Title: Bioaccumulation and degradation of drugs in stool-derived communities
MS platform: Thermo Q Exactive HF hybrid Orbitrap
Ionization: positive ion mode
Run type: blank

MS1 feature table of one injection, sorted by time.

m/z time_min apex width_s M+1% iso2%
368.8931 2.56 5.5e4 2 - -
185.1648 2.56 5.1e4 7 - -
174.1125 2.56 5.0e4 17 - -
210.1967 2.56 4.9e4 4 - -
106.9509 2.56 4.1e4 5 - -
172.0969 2.56 3.2e4 5 - -
203.0528 2.57 1.2e5 2 - -
214.0300 2.57 1.1e5 8 - -
472.9022 2.57 7.3e4 3 - -
69.0453 2.57 7.2e4 16 - -
105.0426 2.57 6.3e4 6 - -
587.5483 2.57 5.0e4 4 - -
450.8256 2.57 4.4e4 6 - -
436.8794 2.57 3.9e4 2 - -
152.0819 2.57 3.8e4 5 - -
559.5179 2.57 3.8e4 8 - -
133.1082 2.57 3.7e4 4 - -
140.1071 2.57 3.7e4 8 - -
145.1225 2.57 3.4e4 6 - -
141.0912 2.57 3.4e4 5 - -
269.9576 2.57 1.2e5 3 - -
218.9200 2.57 1.1e5 5 - -
250.1779 2.57 8.0e4 24 - -
414.9400 2.57 7.4e4 2 - -
174.1277 2.57 7.4e4 4 - -
258.9802 2.57 6.0e4 2 - -
345.8977 2.57 4.9e4 6 - -
157.0836 2.57 3.6e4 10 - -
210.9779 2.58 3.2e5 2 - -
133.9825 2.58 2.5e5 2 - -
214.0802 2.58 2.0e5 5 - -
198.1768 2.58 1.7e5 15 - -
406.3293 2.58 1.0e5 12 - -
278.9654 2.58 8.2e4 2 - -
346.9528 2.58 8.1e4 2 - -
424.8959 2.58 5.9e4 2 - -
167.0815 2.58 5.5e4 2 - -
176.0659 2.58 5.3e4 8 - -
351.0997 2.58 4.6e4 5 - -
115.0756 2.58 4.2e4 6 - -
